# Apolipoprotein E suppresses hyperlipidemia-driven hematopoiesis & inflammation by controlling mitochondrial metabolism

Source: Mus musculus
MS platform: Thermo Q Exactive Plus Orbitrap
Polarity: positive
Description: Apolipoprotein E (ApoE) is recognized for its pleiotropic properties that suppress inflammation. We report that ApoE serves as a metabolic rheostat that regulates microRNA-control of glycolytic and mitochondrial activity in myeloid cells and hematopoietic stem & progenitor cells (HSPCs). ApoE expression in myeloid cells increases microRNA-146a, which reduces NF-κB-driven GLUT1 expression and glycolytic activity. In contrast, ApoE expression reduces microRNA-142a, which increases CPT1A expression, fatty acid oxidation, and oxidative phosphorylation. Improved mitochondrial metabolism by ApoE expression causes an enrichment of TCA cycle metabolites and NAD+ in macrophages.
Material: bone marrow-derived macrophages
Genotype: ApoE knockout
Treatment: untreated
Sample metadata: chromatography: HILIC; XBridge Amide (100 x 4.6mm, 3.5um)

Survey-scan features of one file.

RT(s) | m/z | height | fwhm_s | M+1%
618 | 682.020 | 3.8e5 | 24 | -
618 | 187.050 | 2.0e5 | 34 | -
620 | 269.022 | 7.5e5 | 103 | -
620 | 104.999 | 5.1e5 | 15 | -
620 | 474.006 | 3.3e5 | 24 | -
620 | 858.028 | 3.2e5 | 15 | -
620 | 626.985 | 2.7e5 | 24 | -
620 | 269.031 | 2.7e5 | 21 | -
621 | 268.949 | 4.4e5 | 23 | -
621 | 295.014 | 3.3e5 | 10 | -
625 | 104.071 | 2.4e5 | 15 | -
626 | 640.033 | 7.1e5 | 13 | -
626 | 146.013 | 6.0e5 | 46 | -
626 | 766.560 | 4.3e5 | 15 | -
626 | 523.098 | 3.6e5 | 7 | -
626 | 792.011 | 2.7e5 | 10 | -
628 | 804.039 | 8.8e5 | 11 | -
628 | 232.067 | 7.1e5 | 11 | -
628 | 558.031 | 4.9e5 | 15 | -
628 | 449.646 | 4.5e5 | 7 | -
628 | 359.091 | 4.0e5 | 7 | -
628 | 807.563 | 3.7e5 | 10 | -
628 | 269.046 | 3.4e5 | 24 | -
628 | 599.034 | 3.2e5 | 11 | 77
628 | 725.560 | 3.0e5 | 16 | -
628 | 694.150 | 2.9e5 | 8 | -
628 | 251.033 | 2.5e5 | 55 | -
628 | 186.940 | 1.8e5 | 21 | -
628 | 582.995 | 1.7e5 | 16 | -
628 | 268.902 | 1.6e5 | 18 | -
630 | 619.196 | 1.1e6 | 11 | -
630 | 722.036 | 1.0e6 | 13 | -
630 | 854.111 | 6.9e5 | 13 | 33
630 | 530.146 | 5.6e5 | 10 | -
630 | 221.019 | 4.9e5 | 11 | -
630 | 684.558 | 4.9e5 | 10 | 103
630 | 441.094 | 4.1e5 | 7 | -
630 | 722.537 | 4.0e5 | 18 | -
630 | 605.100 | 3.8e5 | 8 | -
630 | 687.102 | 3.3e5 | 7 | -
630 | 701.200 | 3.0e5 | 11 | -
630 | 553.168 | 2.1e5 | 10 | -
631 | 207.207 | 8.2e5 | 10 | -
631 | 602.557 | 7.9e5 | 13 | 49
631 | 643.558 | 6.3e5 | 10 | -
631 | 520.554 | 6.3e5 | 8 | 59
631 | 561.555 | 5.5e5 | 8 | -
631 | 804.539 | 4.2e5 | 16 | -
631 | 302.074 | 4.0e5 | 15 | -
631 | 298.064 | 3.8e5 | 15 | -
631 | 295.025 | 3.1e5 | 10 | -
631 | 86.096 | 2.6e5 | 26 | -
631 | 104.969 | 1.6e5 | 31 | -
633 | 378.069 | 5.9e5 | 18 | -
633 | 297.069 | 3.5e5 | 15 | -
633 | 105.032 | 3.3e5 | 33 | -
633 | 517.031 | 2.9e5 | 7 | -
633 | 166.017 | 2.0e5 | 13 | -
635 | 146.117 | 8.1e5 | 10 | -
635 | 841.002 | 6.5e5 | 7 | -
635 | 177.014 | 5.6e5 | 10 | -
635 | 280.998 | 4.8e5 | 10 | -
635 | 637.004 | 4.6e5 | 7 | -
635 | 719.007 | 3.6e5 | 7 | -
635 | 198.996 | 3.4e5 | 8 | -
635 | 445.004 | 2.8e5 | 10 | -
635 | 168.100 | 2.5e5 | 11 | -
636 | 432.973 | 1.1e6 | 124 | -
636 | 759.000 | 8.0e5 | 8 | -
636 | 204.024 | 4.3e5 | 7 | -
636 | 363.001 | 4.2e5 | 8 | -
636 | 596.960 | 3.7e5 | 13 | -
636 | 105.004 | 3.3e5 | 49 | -
636 | 831.492 | 3.1e5 | 46 | 106
636 | 268.962 | 2.5e5 | 20 | -
636 | 350.926 | 2.3e5 | 13 | -
638 | 478.026 | 9.0e5 | 11 | -
638 | 396.023 | 6.5e5 | 16 | -
638 | 186.966 | 6.2e5 | 18 | -
638 | 560.028 | 5.1e5 | 13 | -
638 | 806.036 | 2.6e5 | 10 | -
638 | 266.955 | 2.1e5 | 42 | -
638 | 149.251 | 1.5e5 | 65 | -
639 | 232.017 | 1.0e6 | 11 | -
639 | 830.991 | 7.0e5 | 11 | 47
639 | 350.972 | 6.6e5 | 15 | -
639 | 432.965 | 4.2e5 | 15 | -
639 | 64.010 | 3.7e5 | 11 | -
639 | 724.033 | 3.1e5 | 10 | -
639 | 62.486 | 1.5e5 | 34 | -
641 | 268.838 | 3.8e5 | 33 | -
641 | 474.006 | 3.6e5 | 11 | -
641 | 200.041 | 3.0e5 | 18 | -
641 | 598.990 | 2.1e5 | 15 | -
641 | 84.668 | 1.1e5 | 10 | -
643 | 871.991 | 4.4e5 | 29 | -
643 | 544.483 | 4.2e5 | 26 | -
643 | 76.479 | 1.5e5 | 13 | -
644 | 707.987 | 1.1e6 | 20 | -
644 | 105.046 | 7.6e5 | 65 | -
644 | 597.049 | 4.9e5 | 46 | -
644 | 667.487 | 4.8e5 | 46 | -
644 | 679.071 | 3.5e5 | 83 | -
644 | 269.159 | 3.5e5 | 39 | -
644 | 773.497 | 2.5e5 | 18 | -
644 | 162.050 | 2.3e5 | 44 | -
646 | 351.019 | 1.1e6 | 13 | -
646 | 597.512 | 7.9e5 | 36 | -
646 | 515.047 | 7.8e5 | 126 | -
646 | 269.026 | 5.6e5 | 33 | -
646 | 146.025 | 5.3e5 | 21 | -
646 | 104.999 | 3.8e5 | 21 | -
646 | 123.003 | 1.6e5 | 16 | -
646 | 380.028 | 1.5e5 | 18 | -
648 | 160.133 | 3.3e5 | 10 | -
648 | 268.954 | 2.6e5 | 15 | -
649 | 506.036 | 8.8e5 | 15 | -
649 | 690.992 | 5.9e5 | 39 | -
649 | 136.048 | 2.6e5 | 18 | -
651 | 424.033 | 1.0e6 | 13 | -
651 | 588.039 | 5.6e5 | 13 | -
651 | 752.041 | 4.2e5 | 15 | -
651 | 469.328 | 3.2e5 | 75 | -
651 | 834.044 | 2.4e5 | 10 | -
651 | 844.523 | 2.3e5 | 15 | -
651 | 217.006 | 2.0e5 | 15 | -
652 | 216.063 | 7.0e5 | 13 | -
652 | 670.041 | 4.8e5 | 15 | -
652 | 310.025 | 3.1e5 | 67 | -
654 | 64.035 | 3.8e5 | 49 | -
654 | 186.968 | 3.7e5 | 20 | -
654 | 64.022 | 3.0e5 | 28 | -
654 | 159.113 | 1.9e5 | 24 | -
654 | 185.810 | 1.7e5 | 28 | -
654 | 84.667 | 1.4e5 | 26 | -
656 | 432.980 | 9.2e5 | 106 | -
656 | 772.995 | 6.2e5 | 13 | -
656 | 749.989 | 3.7e5 | 21 | -
656 | 803.519 | 3.4e5 | 37 | -
656 | 785.979 | 2.5e5 | 15 | -
656 | 539.972 | 2.0e5 | 31 | -
657 | 702.973 | 9.6e5 | 51 | -
657 | 67.248 | 7.7e5 | 29 | -
657 | 93.668 | 5.1e5 | 49 | -
657 | 885.019 | 4.6e5 | 13 | -
657 | 187.023 | 4.2e5 | 10 | -
657 | 433.044 | 4.0e5 | 23 | -
657 | 854.999 | 2.8e5 | 23 | -
657 | 574.963 | 2.7e5 | 44 | -
657 | 207.159 | 2.1e5 | 15 | -
659 | 567.989 | 1.0e6 | 47 | 41
659 | 516.987 | 7.9e5 | 26 | -
659 | 721.017 | 6.3e5 | 72 | -
659 | 146.013 | 5.7e5 | 49 | -
659 | 64.022 | 4.3e5 | 11 | -
659 | 626.486 | 4.2e5 | 28 | 58
659 | 269.048 | 3.9e5 | 44 | -
659 | 187.089 | 3.6e5 | 96 | -
659 | 434.985 | 3.0e5 | 47 | -
659 | 691.494 | 1.8e5 | 20 | -
659 | 64.003 | 1.5e5 | 55 | -
661 | 596.960 | 4.5e5 | 13 | -
661 | 123.053 | 4.1e5 | 24 | -
661 | 621.974 | 2.5e5 | 24 | -
661 | 656.965 | 1.7e5 | 15 | -
662 | 187.010 | 7.0e5 | 42 | -
662 | 268.970 | 4.9e5 | 21 | -
662 | 436.012 | 4.5e5 | 47 | -
662 | 105.015 | 2.2e5 | 20 | -
662 | 104.963 | 2.0e5 | 26 | -
662 | 293.963 | 1.7e5 | 29 | -
662 | 268.879 | 1.6e5 | 23 | -
662 | 74.096 | 1.5e5 | 16 | -
664 | 774.519 | 6.5e5 | 15 | -
664 | 733.519 | 5.6e5 | 13 | 57
664 | 527.490 | 4.0e5 | 41 | -
664 | 84.668 | 1.2e5 | 20 | -
666 | 538.969 | 1.1e6 | 52 | -
666 | 651.517 | 8.5e5 | 13 | -
666 | 692.517 | 7.6e5 | 10 | -
666 | 815.523 | 6.1e5 | 15 | 60
666 | 610.515 | 5.8e5 | 11 | -
666 | 856.522 | 5.3e5 | 10 | -
666 | 274.027 | 4.3e5 | 8 | -
666 | 63.998 | 3.3e5 | 46 | -
666 | 233.051 | 2.8e5 | 8 | -
666 | 652.019 | 2.5e5 | 11 | -
666 | 105.048 | 2.5e5 | 33 | -
666 | 104.954 | 2.3e5 | 41 | -
667 | 65.013 | 8.6e5 | 127 | -
667 | 748.988 | 8.6e5 | 47 | -
667 | 104.981 | 3.2e5 | 38 | -
667 | 255.033 | 3.0e5 | 8 | -
667 | 650.493 | 2.6e5 | 42 | -
667 | 130.050 | 2.6e5 | 8 | -
667 | 846.024 | 1.6e5 | 15 | -
669 | 556.009 | 1.1e6 | 47 | -
669 | 106.039 | 8.3e5 | 124 | -
669 | 784.976 | 7.8e5 | 47 | -
669 | 228.983 | 3.6e5 | 62 | -
669 | 268.835 | 3.2e5 | 29 | -
669 | 703.976 | 2.7e5 | 8 | -
669 | 775.022 | 2.5e5 | 11 | -
669 | 773.495 | 2.1e5 | 7 | -
669 | 790.991 | 2.1e5 | 29 | -
669 | 351.240 | 1.9e5 | 26 | -
669 | 160.034 | 1.3e5 | 8 | -
670 | 884.521 | 8.7e5 | 46 | -
670 | 813.996 | 4.4e5 | 42 | -
670 | 585.984 | 2.6e5 | 8 | -
670 | 409.161 | 2.1e5 | 18 | -
672 | 625.984 | 1.1e6 | 18 | -
672 | 608.991 | 7.6e5 | 46 | 41
672 | 866.978 | 4.8e5 | 49 | -
672 | 474.006 | 3.3e5 | 10 | -
672 | 721.519 | 2.5e5 | 10 | -
672 | 854.995 | 2.4e5 | 10 | -
672 | 810.002 | 2.1e5 | 13 | -
674 | 789.989 | 1.0e6 | 16 | 53
674 | 649.991 | 6.9e5 | 11 | -
674 | 731.993 | 5.3e5 | 33 | -
674 | 556.510 | 5.2e5 | 13 | -
674 | 556.995 | 4.7e5 | 34 | -
674 | 271.066 | 2.1e5 | 15 | -
674 | 186.973 | 2.0e5 | 13 | -
674 | 217.006 | 2.0e5 | 13 | -
674 | 62.486 | 1.4e5 | 29 | -
675 | 104.997 | 1.1e6 | 20 | -
675 | 104.998 | 6.4e5 | 10 | -
675 | 708.488 | 6.1e5 | 11 | -
675 | 858.989 | 3.1e5 | 11 | -
675 | 667.988 | 3.1e5 | 36 | -
675 | 268.904 | 2.1e5 | 10 | -
675 | 186.940 | 1.9e5 | 20 | -
675 | 551.331 | 1.4e5 | 16 | -
677 | 612.983 | 8.0e5 | 16 | -
677 | 456.965 | 6.3e5 | 52 | -
677 | 368.973 | 4.9e5 | 7 | -
677 | 367.979 | 3.3e5 | 20 | -
677 | 449.982 | 3.0e5 | 13 | -
677 | 166.017 | 2.1e5 | 20 | -
677 | 531.985 | 2.0e5 | 7 | -
679 | 364.981 | 6.8e5 | 7 | -
679 | 856.012 | 5.4e5 | 7 | -
679 | 146.014 | 4.8e5 | 15 | -
679 | 187.012 | 4.4e5 | 7 | -
679 | 187.025 | 4.0e5 | 21 | -
679 | 285.976 | 4.0e5 | 35 | -
679 | 105.005 | 3.9e5 | 38 | -
679 | 638.996 | 3.5e5 | 10 | -
679 | 253.025 | 3.5e5 | 5 | -
679 | 104.999 | 3.3e5 | 7 | -
679 | 105.032 | 3.3e5 | 16 | -
679 | 685.509 | 3.0e5 | 5 | -
679 | 203.973 | 2.9e5 | 48 | -
679 | 186.962 | 2.6e5 | 39 | -
679 | 721.000 | 2.5e5 | 7 | -
679 | 171.021 | 2.4e5 | 5 | -
679 | 528.986 | 2.4e5 | 7 | -
679 | 176.066 | 1.6e5 | 21 | -
680 | 282.978 | 1.1e6 | 7 | -
680 | 200.975 | 1.0e6 | 10 | -
680 | 774.009 | 8.6e5 | 7 | -
680 | 270.978 | 6.3e5 | 40 | -
680 | 446.984 | 3.9e5 | 7 | -
680 | 285.056 | 2.6e5 | 8 | -
680 | 191.040 | 2.1e5 | 27 | -
680 | 508.991 | 1.8e5 | 28 | -
680 | 220.019 | 1.7e5 | 7 | -
682 | 219.035 | 8.4e5 | 13 | -
682 | 241.017 | 4.0e5 | 10 | -
682 | 458.995 | 4.0e5 | 10 | -
682 | 297.967 | 2.6e5 | 10 | -
682 | 379.971 | 2.0e5 | 10 | -
682 | 551.965 | 1.6e5 | 10 | -
682 | 421.955 | 1.4e5 | 10 | -
682 | 355.994 | 1.3e5 | 7 | -
682 | 377.976 | 8.1e4 | 7 | -
683 | 333.028 | 8.1e5 | 8 | -
683 | 376.992 | 6.8e5 | 7 | -
683 | 355.010 | 6.5e5 | 8 | -
683 | 193.983 | 5.7e5 | 12 | -
683 | 239.983 | 4.3e5 | 10 | -
683 | 235.967 | 3.1e5 | 12 | -
683 | 540.998 | 2.4e5 | 8 | -
683 | 339.952 | 2.2e5 | 10 | -
683 | 705.002 | 1.5e5 | 7 | -
683 | 178.001 | 1.3e5 | 7 | -
683 | 275.986 | 1.2e5 | 13 | -
683 | 237.964 | 1.1e5 | 12 | -
685 | 148.060 | 1.1e6 | 20 | 6
685 | 439.099 | 4.0e5 | 10 | -
685 | 257.949 | 3.6e5 | 12 | -
685 | 215.965 | 3.4e5 | 10 | -
685 | 461.081 | 2.6e5 | 13 | -
685 | 321.986 | 2.2e5 | 12 | -
685 | 88.039 | 1.4e5 | 12 | -
685 | 116.034 | 1.3e5 | 8 | -
685 | 483.063 | 1.2e5 | 10 | -
685 | 259.947 | 1.1e5 | 10 | -
685 | 582.272 | 9.3e4 | 13 | -
687 | 156.077 | 6.3e5 | 58 | 8
687 | 359.124 | 6.1e5 | 17 | 14
687 | 417.117 | 4.7e5 | 12 | 17
687 | 252.108 | 2.7e5 | 17 | -
687 | 178.059 | 2.5e5 | 30 | -
687 | 430.161 | 2.3e5 | 17 | -
687 | 146.014 | 1.9e5 | 18 | -
687 | 331.061 | 1.3e5 | 13 | -
687 | 330.098 | 1.1e5 | 18 | -
687 | 271.967 | 7.6e4 | 8 | -
687 | 272.018 | 6.9e4 | 39 | -
687 | 216.063 | 5.6e4 | 30 | -
688 | 332.095 | 6.9e5 | 12 | 16
688 | 280.092 | 6.9e5 | 15 | -
688 | 354.077 | 4.6e5 | 12 | -
688 | 400.098 | 3.1e5 | 12 | -
688 | 161.993 | 1.7e5 | 47 | -
688 | 334.137 | 1.5e5 | 17 | -
688 | 274.069 | 1.5e5 | 13 | -
688 | 292.102 | 1.2e5 | 12 | -
688 | 458.062 | 1.1e5 | 8 | -
688 | 268.188 | 1.0e5 | 17 | -
688 | 84.044 | 9.6e4 | 59 | -
688 | 590.993 | 7.2e4 | 24 | -
688 | 382.949 | 7.1e4 | 29 | -
690 | 186.989 | 5.7e5 | 15 | -
690 | 378.116 | 5.0e5 | 12 | -
690 | 288.087 | 3.6e5 | 15 | -
690 | 386.124 | 3.4e5 | 15 | 20
690 | 362.095 | 2.9e5 | 13 | -
690 | 162.076 | 2.5e5 | 12 | -
690 | 315.087 | 2.2e5 | 15 | -
690 | 375.098 | 2.2e5 | 12 | -
690 | 349.074 | 1.9e5 | 12 | -
690 | 260.928 | 1.8e5 | 37 | -
690 | 67.042 | 1.7e5 | 102 | -
690 | 422.080 | 1.5e5 | 10 | -
690 | 376.059 | 1.4e5 | 12 | -
690 | 349.183 | 1.2e5 | 67 | -
690 | 316.082 | 1.1e5 | 15 | -
690 | 302.103 | 1.0e5 | 17 | -
690 | 278.100 | 7.8e4 | 18 | -
690 | 281.048 | 7.2e4 | 10 | -
690 | 345.097 | 5.7e4 | 13 | -
692 | 344.984 | 4.7e5 | 49 | -
692 | 194.079 | 2.8e5 | 30 | -
692 | 426.987 | 2.5e5 | 30 | -
692 | 402.098 | 2.2e5 | 13 | -
692 | 296.065 | 1.4e5 | 15 | -
692 | 457.161 | 1.3e5 | 13 | -
692 | 123.972 | 1.2e5 | 35 | -
692 | 250.178 | 1.1e5 | 22 | -
692 | 238.092 | 1.0e5 | 34 | -
692 | 209.003 | 8.7e4 | 18 | -
692 | 151.084 | 8.7e4 | 12 | -
692 | 287.009 | 8.4e4 | 32 | -
692 | 342.931 | 8.1e4 | 28 | -
692 | 266.124 | 7.5e4 | 10 | -
692 | 344.113 | 7.1e4 | 22 | -
692 | 270.912 | 4.7e4 | 18 | -
693 | 265.116 | 8.5e5 | 20 | -
693 | 281.090 | 5.2e5 | 22 | 13
693 | 251.032 | 3.3e5 | 54 | -
693 | 122.964 | 2.5e5 | 76 | -
693 | 104.107 | 2.1e5 | 32 | -
693 | 329.007 | 1.8e5 | 28 | -
693 | 187.009 | 1.5e5 | 12 | -
693 | 276.119 | 1.5e5 | 8 | -
693 | 222.074 | 1.5e5 | 10 | -
693 | 336.153 | 1.3e5 | 15 | -
693 | 250.949 | 1.1e5 | 30 | -
693 | 84.057 | 9.7e4 | 17 | -
693 | 220.910 | 6.6e4 | 25 | -
693 | 263.032 | 4.8e4 | 58 | -
695 | 204.967 | 3.9e5 | 47 | -
695 | 308.933 | 2.0e5 | 30 | -
695 | 300.969 | 9.4e4 | 7 | -
695 | 262.925 | 7.2e4 | 27 | -
695 | 298.101 | 6.5e4 | 10 | -
695 | 204.941 | 6.0e4 | 25 | -
697 | 288.992 | 8.9e4 | 24 | -
697 | 121.970 | 8.9e4 | 46 | -
697 | 370.995 | 7.1e4 | 17 | -
697 | 210.053 | 6.5e4 | 30 | -
697 | 360.958 | 6.4e4 | 53 | -
697 | 253.048 | 6.3e4 | 36 | -
697 | 204.973 | 5.7e4 | 18 | -
698 | 271.090 | 5.6e5 | 10 | -
698 | 293.072 | 5.2e5 | 10 | 15
698 | 315.054 | 3.0e5 | 10 | -
698 | 308.091 | 2.3e5 | 12 | -
698 | 268.915 | 1.1e5 | 30 | -
698 | 350.918 | 6.8e4 | 25 | -
698 | 122.945 | 6.5e4 | 58 | -
698 | 246.933 | 5.4e4 | 19 | -
698 | 280.954 | 5.4e4 | 12 | -
698 | 437.235 | 4.8e4 | 45 | -
700 | 62.982 | 4.0e5 | 52 | -
700 | 247.004 | 3.1e5 | 35 | -
